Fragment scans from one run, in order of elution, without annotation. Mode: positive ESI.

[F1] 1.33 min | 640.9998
89.9933  183; 145.0232  123; 248.9760  102; 256.8996  130; 287.0830  109; 289.9366  162; 336.9535  109; 341.2369  185; 346.8977  102; 389.3786  118; 394.4046  150; 417.8854  123; 457.4508  178; 458.8083  201; 466.8965  127; 475.9903  109; 499.8495  199; 507.0270  104; 518.9689  134; 532.3562  106; 556.2424  132; 565.2391  104; 582.0364  178; 595.0703  178; 602.0211  999; 603.0324  141; 604.0199  116; 622.0305  123

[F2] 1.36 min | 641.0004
90.9767  235; 183.1144  207; 185.9529  207; 229.9150  195; 232.0179  183; 251.0161  247; 373.0719  243; 393.9660  207; 399.8402  263; 414.9480  211; 436.9558  187; 463.7614  223; 486.9940  203; 492.7584  191; 496.9910  199; 500.8011  191; 502.4174  187; 518.0028  187; 540.0075  310; 543.7977  183; 547.2897  191; 558.0266  223; 566.6815  239; 581.9958  235; 598.9612  279; 599.9347  231; 602.0197  943; 603.0217  999

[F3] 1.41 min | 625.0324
331.9533  31; 393.9702  40; 413.9751  35; 415.9695  34; 455.9852  33; 475.9949  39; 477.9900  64; 540.0052  160; 541.0070  44; 558.0144  61; 622.0289  999; 623.0311  378

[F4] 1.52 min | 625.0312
393.9703  43; 455.9863  31; 475.9941  32; 477.9877  58; 540.0046  142; 541.0079  45; 558.0148  56; 622.0283  999; 623.0306  333

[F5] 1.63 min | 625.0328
393.9704  37; 455.9873  35; 475.9928  42; 477.9892  50; 540.0051  144; 541.0072  38; 558.0151  51; 622.0291  999; 623.0306  290

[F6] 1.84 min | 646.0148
184.9782  64; 292.9778  67; 311.1756  81; 351.8849  69; 361.0360  95; 374.3981  85; 384.7320  81; 410.8356  74; 418.7759  66; 419.8344  78; 424.3889  76; 428.4533  88; 442.8648  104; 444.8166  76; 446.4660  71; 456.8029  112; 476.4518  67; 483.7747  69; 484.1421  99; 527.8109  92; 538.9039  90; 580.2408  88; 584.2033  90; 591.1242  74; 603.6953  73; 623.5618  66; 627.0917  80; 644.0098  999

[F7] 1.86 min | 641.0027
188.0082  104; 224.9888  115; 229.9271  100; 245.9985  104; 252.9919  111; 283.0105  131; 331.9977  106; 338.4186  184; 351.9594  123; 372.8417  108; 399.9716  111; 424.9133  104; 444.8460  108; 461.9010  119; 464.8840  100; 475.0165  113; 479.7906  104; 492.9352  100; 518.0075  140; 520.8683  129; 540.0109  165; 579.1255  106; 582.0190  123; 602.0170  999; 603.0251  161; 622.0103  125; 626.4645  108; 632.7952  113

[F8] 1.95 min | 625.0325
393.9700  50; 455.9857  30; 475.9946  35; 477.9880  62; 540.0052  151; 541.0068  45; 558.0142  63; 622.0283  999; 623.0315  326

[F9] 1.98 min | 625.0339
331.9536  39; 393.9702  47; 415.9719  40; 455.9859  39; 475.9923  43; 477.9888  73; 540.0051  162; 541.0063  43; 558.0146  65; 622.0281  999; 623.0304  384

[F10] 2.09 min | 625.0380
393.9706  56; 413.9752  36; 455.9850  38; 475.9893  32; 477.9871  55; 540.0048  154; 541.0070  38; 558.0150  52; 622.0284  999; 623.0302  348

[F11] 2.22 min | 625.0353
331.9539  31; 393.9692  42; 413.9747  33; 455.9878  40; 475.9932  48; 477.9889  64; 540.0050  138; 541.0056  37; 558.0164  50; 622.0283  999; 623.0305  343

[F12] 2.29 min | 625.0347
393.9696  54; 455.9872  39; 475.9926  45; 477.9877  66; 540.0043  161; 541.0074  48; 558.0137  68; 622.0281  999; 623.0302  373

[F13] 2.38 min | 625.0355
331.9535  35; 393.9695  44; 413.9745  35; 455.9869  41; 475.9926  38; 477.9888  74; 540.0058  160; 541.0087  35; 558.0156  48; 622.0291  999; 623.0305  384

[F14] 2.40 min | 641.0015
204.9794  115; 230.9594  115; 237.0298  139; 287.9463  126; 324.9213  119; 328.0899  133; 342.8882  128; 371.9647  157; 417.8816  130; 432.8392  117; 436.2750  115; 448.4513  124; 465.1501  124; 488.7949  148; 496.8275  161; 501.3623  122; 532.7603  155; 546.7044  126; 565.9061  124; 582.0206  331; 583.0532  130; 596.9344  115; 602.0237  999; 603.0143  389; 604.0451  117; 610.2248  130; 624.0090  141; 637.9954  166

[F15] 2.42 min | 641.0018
100.9771  128; 219.0170  117; 227.9942  117; 229.1440  117; 245.0889  128; 288.9761  112; 290.9362  117; 331.9507  130; 332.2949  117; 334.9785  119; 440.5250  128; 474.5098  133; 487.9688  142; 505.0773  121; 513.6700  128; 520.0327  146; 533.2146  114; 553.7836  165; 557.7675  160; 563.0105  128; 585.8289  123; 602.0215  999; 603.0178  181; 604.0346  140; 604.0765  162; 618.8347  119; 620.0024  123; 622.0439  142

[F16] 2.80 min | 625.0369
331.9531  31; 393.9694  44; 413.9751  31; 415.9735  30; 455.9875  37; 475.9931  47; 477.9880  58; 540.0044  154; 541.0076  44; 558.0160  58; 622.0286  999; 623.0312  324

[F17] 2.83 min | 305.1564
95.0880  156; 101.0210  101; 116.9421  93; 118.0650  85; 141.0241  87; 158.9313  84; 164.9883  111; 175.9199  120; 179.0001  117; 180.9979  131; 184.0789  131; 188.0354  120; 189.0726  82; 190.0693  96; 195.9913  125; 207.0567  84; 209.8928  81; 220.0332  84; 223.9283  104; 236.9621  81; 239.8877  110; 247.8981  93; 263.9109  93; 266.9672  81; 285.0352  99; 303.1416  95; 303.1857  99; 305.1562  999

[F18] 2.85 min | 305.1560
84.9583  140; 98.9752  115; 101.0610  157; 105.0693  139; 144.9897  90; 146.0137  110; 157.0171  88; 161.1319  120; 162.9516  90; 163.0303  88; 175.0872  112; 179.0053  129; 197.0868  117; 199.0957  91; 201.9985  102; 205.0503  95; 207.0538  135; 207.0967  97; 213.9388  88; 213.9795  107; 216.9329  100; 232.8818  95; 233.0548  107; 240.1248  110; 252.9222  100; 277.1455  91; 285.0620  90; 305.1572  999

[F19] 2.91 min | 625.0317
393.9685  36; 413.9760  31; 477.9879  59; 540.0047  157; 541.0053  35; 558.0148  62; 622.0282  999; 623.0302  306

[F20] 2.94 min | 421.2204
84.0445  73; 115.8589  74; 126.9494  69; 128.9644  84; 130.0867  78; 170.0109  75; 177.1025  90; 187.9919  70; 199.1082  73; 248.7973  70; 248.9510  77; 250.8651  81; 253.9859  77; 273.9445  70; 283.1219  72; 285.1092  97; 286.0701  81; 292.0258  77; 302.8397  70; 304.9226  77; 339.1855  70; 355.0546  74; 357.0466  75; 357.2069  96; 403.2074  195; 403.2507  78; 404.2096  101; 421.2165  999

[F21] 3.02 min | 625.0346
331.9558  31; 393.9703  54; 413.9738  36; 455.9873  36; 475.9938  43; 477.9890  62; 540.0051  158; 541.0080  54; 558.0143  65; 622.0285  999; 623.0311  371

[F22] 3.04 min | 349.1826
86.1002  103; 120.0805  88; 131.8729  74; 138.0043  74; 138.0510  71; 157.0712  119; 158.0804  99; 160.9050  109; 172.0963  75; 173.1295  134; 176.8970  78; 191.0876  82; 203.0817  121; 209.0815  90; 213.1662  72; 216.0759  121; 231.9727  81; 236.1336  81; 239.0387  88; 250.0691  78; 251.0825  107; 261.1587  84; 278.0634  96; 306.1842  91; 311.0004  90; 311.1407  74; 317.8784  93; 349.1820  999

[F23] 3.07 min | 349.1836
97.9848  77; 107.0639  100; 110.0757  127; 150.0533  98; 153.9580  85; 158.9336  75; 161.0512  87; 163.0786  105; 163.1522  91; 182.0184  91; 183.9980  75; 196.0108  72; 196.1110  75; 198.9415  97; 203.1276  77; 204.1205  94; 207.0481  82; 213.0500  74; 217.0149  87; 260.8887  165; 263.0704  92; 265.0897  82; 297.9947  85; 302.2068  94; 304.0102  72; 338.9272  75; 347.1764  91; 349.1808  999

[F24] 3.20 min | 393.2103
84.0810  136; 97.0876  109; 138.0928  120; 146.0956  131; 160.1167  110; 164.0027  116; 168.0027  120; 173.1072  118; 216.0890  386; 217.0882  149; 225.0683  116; 251.0857  114; 269.0798  129; 273.0666  178; 275.9622  156; 280.9352  151; 283.0017  131; 283.0939  121; 289.1124  134; 300.1089  129; 305.1158  109; 305.1554  129; 309.1505  156; 314.9926  109; 327.1529  132; 333.0747  127; 335.1679  110; 393.2065  999

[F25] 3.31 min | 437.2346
91.0565  95; 102.0549  75; 114.0558  75; 119.0457  74; 137.0699  75; 145.8914  81; 172.0964  116; 182.1366  117; 189.9817  81; 207.0569  85; 237.0511  112; 261.0238  78; 263.1416  77; 281.2018  82; 287.9800  92; 304.1006  88; 305.9130  96; 313.2010  80; 319.1187  92; 320.8132  81; 341.0977  89; 350.8643  89; 358.8636  110; 379.1411  80; 380.2297  84; 412.8250  88; 435.2292  80; 437.2328  999

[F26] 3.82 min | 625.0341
331.9547  38; 393.9688  61; 413.9749  38; 455.9860  34; 475.9929  55; 477.9875  65; 540.0046  155; 541.0048  49; 558.0159  59; 622.0284  999; 623.0302  365

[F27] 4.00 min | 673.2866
132.0876  82; 148.0751  80; 171.1170  104; 172.0979  112; 175.0035  91; 186.1103  80; 229.1170  89; 284.1500  82; 315.1408  89; 325.1830  92; 343.1653  617; 344.1717  999; 344.2516  80; 345.1771  160; 346.1725  122; 381.0989  82; 433.9898  88; 461.9824  85; 469.2565  302; 470.3614  89; 500.1032  82; 509.0573  110; 548.2020  382; 549.2097  124; 563.0436  101; 602.0157  98; 617.2137  92; 673.2925  771

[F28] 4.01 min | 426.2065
86.1002  145; 87.0492  122; 121.0672  95; 122.0273  96; 126.0894  83; 127.0951  83; 138.0871  83; 149.0517  105; 159.1144  86; 161.0009  96; 172.0989  86; 175.0009  105; 180.1022  999; 180.9285  88; 181.1061  218; 182.1071  86; 189.8556  83; 212.0877  124; 215.9940  85; 222.0629  105; 224.9650  95; 241.1428  85; 284.1246  86; 286.1071  95; 296.8599  110; 321.8216  85; 353.8270  100; 356.7838  93

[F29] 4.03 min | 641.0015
121.0978  192; 126.0594  212; 158.9715  172; 187.1532  151; 199.1152  151; 201.1208  149; 253.0204  151; 262.1426  161; 304.0241  164; 305.2074  204; 408.3972  184; 428.1530  164; 436.2167  154; 456.0021  154; 459.9888  156; 466.5144  199; 524.5320  192; 529.1730  166; 538.0187  161; 539.9924  189; 551.4467  164; 560.7625  164; 564.0865  184; 569.9569  151; 591.3564  187; 602.0216  999; 603.0345  174; 622.0235  187

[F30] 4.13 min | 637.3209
123.0132  64; 140.0083  74; 186.1124  63; 229.1651  60; 248.1079  55; 280.0692  57; 286.9955  66; 309.9563  56; 320.1509  62; 343.1657  493; 344.1714  999; 345.1760  233; 346.1861  72; 348.1583  80; 396.2419  101; 446.0629  66; 450.0650  58; 455.9751  55; 468.2475  62; 469.2566  239; 470.2589  145; 479.0723  59; 512.2362  209; 513.2403  120; 564.1667  57; 602.0230  210; 629.9976  55; 637.3215  411

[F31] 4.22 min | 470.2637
126.0892  120; 141.0595  76; 143.1189  100; 166.0874  170; 167.1019  89; 179.0939  76; 181.1061  91; 186.1156  74; 210.9513  72; 211.1506  72; 223.0308  76; 235.0746  79; 253.1627  87; 271.1284  74; 273.1772  90; 273.9478  82; 285.0923  77; 285.1637  104; 301.1555  136; 302.1516  123; 303.1679  82; 331.0674  77; 331.2193  72; 344.1749  158; 345.1805  999; 346.1807  223; 362.0340  75; 470.2666  503

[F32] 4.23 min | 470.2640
126.0911  90; 152.0644  45; 163.1181  42; 166.0842  225; 178.0869  78; 183.1226  42; 185.0134  47; 194.0782  88; 203.1104  45; 237.9303  40; 257.1251  58; 272.1533  129; 285.1586  163; 287.1674  58; 301.1514  166; 303.1669  51; 304.1940  42; 316.0025  40; 318.0308  47; 327.1673  56; 343.1708  44; 344.1690  118; 345.1793  999; 346.1851  309; 382.1626  49; 421.4452  50; 454.1996  40; 470.2621  558

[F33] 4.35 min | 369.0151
87.9958  500; 93.0728  659; 105.0775  434; 107.0863  999; 144.0934  442; 145.1025  941; 157.0944  420; 174.9456  434; 180.9765  492; 184.9160  420; 202.9406  470; 223.1022  463; 232.0482  420; 241.0795  608; 247.9313  507; 251.0917  434; 253.1563  507; 290.0110  470; 305.1690  492; 306.2153  427; 307.9922  514; 313.9418  521; 317.0068  420; 318.0058  536; 329.9518  434; 331.9505  767; 359.2426  652

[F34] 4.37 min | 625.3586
393.9702  46; 413.9753  34; 455.9882  38; 468.2470  41; 475.9944  31; 477.9865  62; 540.0040  127; 541.0055  42; 558.0133  51; 593.3311  36; 622.0281  999; 623.0307  302

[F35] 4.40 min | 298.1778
91.0584  128; 93.0709  124; 108.0826  165; 124.0767  297; 126.0915  349; 132.0840  158; 148.0783  185; 152.0699  301; 160.0765  135; 166.0859  580; 167.0901  123; 178.0861  422; 180.1009  322; 198.1123  219; 199.1273  161; 210.1169  127; 211.1202  313; 212.1293  304; 213.1403  263; 225.1365  311; 227.1538  247; 267.1445  128; 270.1370  283; 271.1460  421; 272.1516  556; 284.1530  135; 285.1584  999; 286.1622  280

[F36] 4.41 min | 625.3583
455.9864  41; 477.9858  43; 540.0051  134; 541.0063  35; 558.0143  40; 622.0276  999; 623.0314  296

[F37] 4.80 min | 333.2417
91.0546  521; 95.0856  511; 105.0701  517; 107.0854  681; 109.1012  328; 119.0849  324; 121.1009  499; 131.0853  515; 133.0979  361; 135.1169  311; 143.0847  297; 145.1008  324; 147.1180  519; 149.1338  629; 159.1164  463; 161.1313  702; 167.1105  270; 171.1149  253; 173.1328  328; 175.1498  438; 185.1307  366; 189.1288  258; 189.1620  266; 215.1406  268; 279.2078  245; 297.2197  251; 315.2299  334; 333.2393  999

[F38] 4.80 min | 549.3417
119.0846  36; 124.0399  36; 154.1183  36; 213.1398  38; 227.1574  62; 241.1786  37; 252.0660  35; 257.1584  35; 285.1641  42; 299.1757  712; 300.1111  41; 300.1828  999; 301.1852  267; 302.1868  41; 328.1759  35; 358.0877  35; 413.2648  39; 424.2572  189; 425.2637  264; 426.2712  101; 427.2752  46; 433.1690  35; 446.2115  42; 463.2357  58; 479.2389  44; 498.1129  42; 499.2479  93; 549.3410  616

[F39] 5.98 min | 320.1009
130.0845  80; 133.0857  92; 143.0643  72; 145.0951  91; 146.1005  73; 147.1113  88; 159.1034  74; 160.1167  100; 166.0268  73; 168.9859  91; 176.1438  664; 177.1457  76; 177.1668  73; 212.9195  80; 225.0932  76; 231.0392  85; 238.8758  82; 242.0327  72; 251.0777  97; 252.1152  999; 253.1158  222; 254.1121  269; 254.9532  115; 255.1254  76; 266.9803  77; 277.0882  92; 287.1068  77; 290.9362  96

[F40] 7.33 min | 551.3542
95.0067  36; 119.0935  43; 123.0816  41; 125.9925  33; 128.0765  36; 153.0173  42; 171.0691  41; 172.1173  42; 183.9685  36; 184.0737  40; 184.9541  34; 249.1144  31; 254.9661  34; 287.1171  34; 287.1510  53; 287.8958  38; 300.1439  36; 331.1799  31; 388.1561  33; 400.3379  31; 415.2119  33; 418.6951  32; 425.0859  44; 434.2428  34; 509.1698  54; 512.2970  34; 517.2860  33; 551.3527  999

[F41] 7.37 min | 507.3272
142.0626  65; 150.0218  60; 155.0669  60; 171.0677  91; 174.0502  64; 175.1457  56; 197.0116  64; 200.1044  59; 220.9397  60; 237.0910  62; 254.9915  61; 256.9127  70; 259.0074  76; 259.1141  63; 336.8627  59; 359.0257  59; 369.2460  72; 376.1470  58; 386.0633  64; 397.1975  58; 413.1843  65; 421.2140  73; 439.9747  64; 449.2362  115; 469.3576  67; 477.9898  61; 505.3250  98; 507.3282  999

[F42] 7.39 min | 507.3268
116.0475  95; 121.0956  78; 127.0409  212; 128.9623  81; 159.0142  96; 171.0646  73; 185.0136  72; 198.9670  100; 207.0198  81; 209.9334  76; 258.0388  78; 273.9513  73; 308.9494  76; 310.9270  76; 312.0252  72; 324.0190  89; 353.2217  76; 386.3251  79; 387.0875  82; 391.1387  87; 424.1395  90; 443.1791  73; 445.8244  87; 457.8895  78; 472.2090  73; 495.2382  79; 505.3252  100; 507.3271  999

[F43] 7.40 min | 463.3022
107.0865  70; 111.0383  107; 128.9510  70; 134.1131  87; 135.0009  65; 149.1011  80; 151.0788  69; 152.8870  89; 166.9145  73; 181.0352  61; 184.0899  86; 187.1126  62; 199.0988  75; 208.9379  61; 247.0852  73; 254.9979  71; 286.8443  65; 309.0263  61; 309.2710  66; 324.0405  66; 332.1575  67; 335.1208  89; 375.1644  70; 377.1933  66; 384.8143  64; 395.9702  64; 425.1966  89; 463.3027  999

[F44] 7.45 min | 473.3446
82.9437  77; 134.9594  59; 136.0077  56; 150.0608  52; 156.9551  52; 172.0965  93; 173.1370  59; 185.1326  64; 193.0910  62; 198.8969  58; 213.1693  46; 239.9712  53; 271.2270  49; 284.8611  51; 311.8567  47; 316.2078  66; 341.2448  68; 361.2141  47; 362.1968  56; 375.1221  51; 381.1609  47; 388.1010  56; 411.0743  48; 431.1660  48; 433.0009  47; 434.2263  85; 471.3498  48; 473.3440  999

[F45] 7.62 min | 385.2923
105.0716  90; 113.0515  84; 127.1445  72; 131.0842  98; 137.0624  102; 152.0842  75; 162.1156  77; 166.9967  67; 167.0558  68; 170.0136  65; 215.1506  98; 218.0385  96; 219.1702  65; 224.0804  71; 243.8302  72; 248.8195  67; 281.1420  74; 285.0927  78; 309.0123  71; 323.2465  84; 324.3237  120; 325.3243  69; 339.2205  78; 366.0706  87; 368.4405  106; 383.2053  78; 383.3281  81; 385.2919  999

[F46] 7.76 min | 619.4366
125.9914  50; 245.9386  85; 269.9371  75; 274.9338  70; 287.9467  48; 289.9467  117; 290.9251  74; 329.9617  69; 331.9538  171; 333.9482  51; 351.9574  105; 353.9577  62; 373.9648  62; 391.9792  54; 393.9704  255; 411.9790  48; 413.9773  126; 415.9742  234; 434.9677  48; 455.9864  181; 457.9827  92; 475.9932  261; 477.9889  389; 494.0089  64; 540.0052  999; 541.0062  100; 558.0144  482; 619.4357  298

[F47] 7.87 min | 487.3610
99.0446  81; 100.9172  107; 130.0891  93; 166.9247  75; 166.9735  72; 172.1001  88; 173.0810  102; 176.0757  70; 209.9996  79; 214.9464  91; 221.8923  96; 222.0226  105; 240.1805  69; 255.1661  64; 262.9256  88; 276.8414  81; 290.8889  99; 291.0148  62; 303.1513  87; 311.2003  70; 332.1574  76; 336.1332  65; 343.2126  90; 344.2186  72; 369.1313  76; 371.8062  70; 485.3628  102; 487.3574  999

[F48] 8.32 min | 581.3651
137.0578  69; 146.9139  120; 162.9075  123; 164.9196  119; 184.9785  71; 198.0763  80; 208.8892  74; 224.8818  71; 244.9834  77; 252.2213  79; 254.0465  71; 254.9313  69; 273.9482  76; 284.8210  68; 285.9595  74; 288.8649  91; 317.9781  83; 335.9148  88; 342.8370  68; 348.8228  72; 358.1412  74; 393.7896  68; 397.0195  71; 407.1854  69; 484.3617  83; 540.8680  72; 579.1025  74; 581.3633  999

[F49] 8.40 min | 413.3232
90.9788  77; 95.0910  97; 101.0412  89; 132.9872  56; 142.9336  61; 149.0955  62; 158.8613  52; 164.0424  71; 172.1016  66; 182.9883  64; 212.0879  46; 217.0767  57; 247.0102  67; 253.1124  56; 272.2363  47; 297.1719  71; 303.1757  74; 312.1271  65; 319.0992  71; 322.9142  54; 329.1569  51; 330.9846  65; 349.0603  59; 351.2925  46; 387.2870  54; 395.3335  51; 411.2794  49; 413.3223  999

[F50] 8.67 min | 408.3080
94.0247  71; 108.0391  75; 139.8885  73; 162.0698  71; 164.1034  70; 172.0964  70; 172.9974  74; 178.1154  126; 180.0668  73; 191.1785  75; 191.8691  71; 192.1359  71; 200.0875  86; 205.9256  78; 206.1512  130; 228.9818  73; 232.0970  86; 237.0053  90; 248.1579  68; 250.1758  999; 251.1810  149; 266.1724  92; 267.1073  114; 294.1704  79; 311.8532  70; 345.2597  71; 361.1611  73; 377.2622  101

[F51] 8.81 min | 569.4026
107.9710  46; 110.0739  62; 115.0773  56; 115.9662  47; 117.9659  76; 123.0950  48; 153.1306  63; 160.9709  55; 169.0275  59; 184.8921  50; 202.8674  54; 205.1078  55; 212.1141  64; 212.9808  53; 215.1887  47; 225.0340  46; 227.1025  56; 267.9270  46; 270.8442  46; 293.1452  52; 301.0232  53; 348.9789  51; 349.1906  49; 365.2687  57; 394.9624  51; 484.1869  51; 527.3919  56; 569.4039  999

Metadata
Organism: Rattus norvegicus
MS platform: maXis
Method: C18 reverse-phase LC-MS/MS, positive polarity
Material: feces
Study: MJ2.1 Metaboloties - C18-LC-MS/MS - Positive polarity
